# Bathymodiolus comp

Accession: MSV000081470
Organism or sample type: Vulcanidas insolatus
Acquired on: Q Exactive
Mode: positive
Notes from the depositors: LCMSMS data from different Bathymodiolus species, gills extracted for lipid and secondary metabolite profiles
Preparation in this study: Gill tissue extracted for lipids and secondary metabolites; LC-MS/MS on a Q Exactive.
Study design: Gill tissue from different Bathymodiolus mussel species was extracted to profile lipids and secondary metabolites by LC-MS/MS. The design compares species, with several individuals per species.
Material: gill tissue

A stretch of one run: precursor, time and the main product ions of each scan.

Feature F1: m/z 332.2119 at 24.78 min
59.0498 (2), 91.0546 (2), 98.9846 (30), 174.9400 (2), 176.9889 (3), 180.8639 (2), 240.2686 (2), 241.8670 (2), 242.8633 (4), 258.8773 (5), 259.8773 (11), 260.8747 (33), 268.2632 (6), 269.2666 (19), 270.2697 (68), 271.2728 (6), 285.8569 (4), 286.8541 (12), 302.8655 (3), 303.8674 (11), 304.8644 (40), 332.2123 (100)

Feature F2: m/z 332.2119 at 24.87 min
98.9845 (35), 174.9391 (2), 176.9887 (3), 180.8638 (2), 241.8665 (2), 242.8641 (5), 258.8768 (5), 259.8778 (12), 260.8746 (38), 268.2632 (8), 269.2666 (21), 270.2697 (71), 271.2727 (7), 285.8566 (5), 286.8537 (12), 302.8667 (3), 303.8671 (15), 304.8644 (42), 322.8383 (2), 332.2122 (100)

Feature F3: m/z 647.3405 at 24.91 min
85.0085 (2), 89.0599 (3), 102.9930 (2), 133.0856 (2), 361.7407 (2), 421.4790 (2), 647.3408 (100)

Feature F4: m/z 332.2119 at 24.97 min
91.0544 (2), 98.9846 (34), 100.9886 (2), 174.9391 (2), 176.9886 (3), 180.8633 (2), 241.8674 (2), 242.8635 (4), 258.8785 (4), 259.8776 (11), 260.8746 (32), 268.2628 (8), 269.2666 (21), 270.2697 (66), 271.2731 (6), 285.8564 (3), 286.8537 (13), 302.8647 (3), 303.8674 (13), 304.8644 (42), 322.8399 (2), 332.2122 (100)

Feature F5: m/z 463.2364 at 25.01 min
185.1163 (2), 343.1942 (100), 344.1977 (13), 361.2049 (12), 369.2195 (2)

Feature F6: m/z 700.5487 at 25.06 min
56.9047 (4), 59.0499 (6), 66.9087 (42), 101.0601 (20), 136.8272 (5), 322.2715 (21), 401.2664 (100)

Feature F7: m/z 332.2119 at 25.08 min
98.9846 (31), 176.9885 (3), 180.8638 (2), 241.8669 (2), 242.8644 (5), 258.8774 (4), 259.8781 (11), 260.8749 (33), 268.2634 (8), 269.2667 (18), 270.2699 (67), 271.2726 (6), 285.8563 (5), 286.8542 (11), 302.8660 (3), 303.8675 (13), 304.8646 (37), 332.2124 (100)

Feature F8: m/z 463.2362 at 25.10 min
343.1943 (100), 344.1977 (11), 351.2061 (3), 361.2045 (11), 369.2135 (4)

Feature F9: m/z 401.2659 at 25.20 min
67.0898 (7), 67.0936 (5), 127.0329 (1), 301.1252 (2), 357.1385 (2), 401.2630 (100)

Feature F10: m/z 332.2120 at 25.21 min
91.0546 (2), 98.9846 (35), 174.9391 (2), 176.9895 (2), 180.8638 (2), 241.8669 (2), 242.8641 (6), 258.8770 (4), 259.8773 (12), 260.8747 (34), 268.2631 (9), 269.2667 (21), 270.2698 (68), 271.2724 (6), 285.8569 (4), 286.8539 (10), 302.8670 (2), 303.8672 (14), 304.8646 (36), 332.2124 (100)

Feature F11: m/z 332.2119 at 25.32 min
57.0706 (2), 98.9846 (36), 174.9388 (2), 176.9893 (2), 180.8636 (2), 240.2684 (2), 241.8674 (2), 242.8635 (5), 258.8771 (4), 259.8777 (12), 260.8748 (37), 268.2634 (7), 269.2666 (21), 270.2697 (68), 271.2727 (7), 285.8566 (5), 286.8538 (12), 302.8658 (3), 303.8675 (16), 304.8643 (40), 332.2123 (100)

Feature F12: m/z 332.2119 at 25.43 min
91.0546 (2), 98.9846 (33), 174.9394 (2), 176.9891 (2), 180.8640 (2), 241.8663 (2), 242.8638 (4), 258.8771 (3), 259.8777 (11), 260.8748 (34), 268.2634 (8), 269.2666 (21), 270.2073 (2), 270.2697 (69), 271.2725 (7), 285.8565 (4), 286.8539 (11), 302.8647 (3), 303.8676 (12), 304.8645 (37), 332.2122 (100)

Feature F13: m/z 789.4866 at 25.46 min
59.0498 (2), 104.1076 (2), 172.0969 (3), 190.1073 (100), 191.1119 (3), 464.1532 (62), 465.1534 (2), 583.6486 (2)

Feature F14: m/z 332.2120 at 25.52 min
98.9846 (37), 176.9893 (3), 242.8632 (5), 258.8784 (4), 259.8775 (12), 260.8748 (34), 268.2631 (8), 269.2668 (20), 270.2698 (68), 271.2728 (7), 285.8561 (4), 286.8539 (11), 302.8685 (3), 303.8668 (14), 304.8645 (37), 322.8395 (2), 332.2124 (100)

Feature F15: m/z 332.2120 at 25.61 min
57.0706 (2), 66.9592 (2), 98.9846 (29), 176.9895 (3), 242.8637 (5), 258.8771 (4), 259.8777 (12), 260.8747 (36), 268.2632 (8), 269.2665 (19), 270.2697 (63), 271.2725 (6), 285.8562 (4), 286.8537 (12), 302.8655 (3), 303.8672 (15), 304.8644 (40), 322.8384 (2), 332.2122 (100)

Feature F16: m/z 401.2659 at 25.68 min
66.9277 (9), 127.0323 (1), 149.1314 (1), 165.9359 (1), 168.0769 (2), 202.0651 (1), 208.9212 (1), 225.8976 (1), 311.2953 (2), 339.1877 (1), 357.1418 (5), 401.2633 (100)

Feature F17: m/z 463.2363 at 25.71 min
104.1076 (2), 343.1942 (100), 344.1974 (12), 361.2043 (13), 369.2188 (2)

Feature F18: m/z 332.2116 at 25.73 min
57.0705 (2), 91.0545 (2), 98.9846 (35), 176.9894 (3), 180.8636 (3), 241.8672 (2), 242.8633 (5), 258.8773 (5), 259.8773 (10), 260.8747 (32), 268.2633 (7), 269.2667 (19), 270.2697 (66), 271.2726 (7), 285.8558 (5), 286.8539 (11), 302.8653 (3), 303.8672 (13), 304.8645 (37), 332.2122 (100)

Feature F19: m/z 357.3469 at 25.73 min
57.0706 (3), 60.0452 (11), 69.0704 (3), 81.0703 (3), 83.0859 (3), 91.0580 (4), 95.0858 (3), 97.1016 (2), 109.1015 (2), 174.9586 (2), 257.0999 (2), 287.0061 (3), 291.1106 (2), 296.2242 (6), 296.2945 (100), 297.2971 (7), 338.3413 (9), 339.3429 (4), 357.3479 (4)

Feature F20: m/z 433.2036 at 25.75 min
67.0454 (6), 72.9378 (3), 89.0602 (5), 98.9845 (16), 165.0000 (4), 168.9946 (5), 183.0105 (3), 189.0361 (3), 209.0265 (5), 227.0352 (3), 229.0680 (2), 239.0370 (4), 339.1868 (10), 341.1547 (3), 357.1502 (13), 359.1664 (100), 360.1695 (22), 415.1931 (3)

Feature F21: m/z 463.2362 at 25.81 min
343.1944 (100), 344.1978 (11), 361.2049 (12)

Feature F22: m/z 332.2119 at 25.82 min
91.0546 (2), 98.9846 (33), 176.9890 (3), 180.8636 (2), 242.8632 (5), 256.1302 (2), 258.8777 (3), 259.8777 (11), 260.8748 (33), 268.2629 (8), 269.2668 (18), 270.2698 (67), 271.2733 (8), 285.8554 (3), 286.8540 (12), 302.8666 (2), 303.8673 (12), 304.8646 (35), 322.8389 (2), 332.2125 (100)

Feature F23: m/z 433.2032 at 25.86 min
71.0860 (2), 89.0601 (5), 90.9481 (2), 98.9847 (22), 133.0861 (3), 187.0049 (4), 199.0051 (2), 209.0257 (4), 211.0053 (4), 215.0520 (2), 227.0352 (3), 239.0362 (2), 309.1290 (4), 311.1472 (4), 321.1770 (5), 339.1868 (8), 355.1367 (2), 357.1511 (14), 358.1590 (2), 359.1666 (100), 360.1696 (22), 415.1920 (4)

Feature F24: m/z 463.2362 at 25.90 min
279.2322 (3), 343.1599 (8), 343.1945 (100), 344.1976 (10), 361.2051 (12)

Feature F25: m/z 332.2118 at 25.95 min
57.0706 (2), 98.9846 (39), 174.9388 (2), 176.9894 (4), 180.8640 (2), 240.2689 (2), 242.8638 (6), 258.8770 (5), 259.8772 (10), 260.8749 (32), 268.2635 (8), 269.2665 (18), 270.2699 (65), 271.2721 (6), 285.8565 (4), 286.8544 (10), 302.8658 (2), 303.8676 (13), 304.8647 (40), 332.2124 (100)

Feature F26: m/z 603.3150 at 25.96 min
104.1075 (2), 185.0965 (2), 199.1620 (1), 218.9161 (1), 302.2880 (1), 348.6563 (2), 356.6776 (2), 371.1560 (5), 434.9440 (2), 455.2458 (2), 485.2654 (2), 572.2274 (2), 603.3131 (100)

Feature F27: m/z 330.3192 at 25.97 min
98.9846 (15), 258.8770 (4), 268.2633 (100), 269.2666 (55), 270.2696 (2), 302.8667 (6)

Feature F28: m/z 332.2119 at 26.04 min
66.9760 (2), 98.9846 (32), 100.9887 (2), 174.9393 (2), 176.9890 (3), 180.8639 (2), 240.2683 (2), 242.8639 (5), 258.8775 (4), 259.8775 (11), 260.8748 (35), 268.2630 (8), 269.2669 (20), 270.2698 (66), 271.2724 (7), 285.8573 (3), 286.8539 (12), 302.8675 (3), 303.8672 (15), 304.8646 (43), 332.2124 (100)

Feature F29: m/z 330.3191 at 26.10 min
98.9846 (11), 258.8773 (5), 268.2634 (100), 269.2667 (58), 270.2696 (2), 302.8668 (7), 330.3182 (2)

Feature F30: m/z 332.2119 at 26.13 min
98.9846 (32), 176.9885 (3), 180.8641 (2), 241.8666 (2), 242.8635 (5), 258.8779 (4), 259.8781 (10), 260.8748 (34), 268.2635 (7), 269.2668 (19), 270.2698 (67), 271.2727 (6), 285.8558 (4), 286.8540 (12), 302.8661 (3), 303.8675 (14), 304.8645 (40), 322.8389 (2), 332.2124 (100)
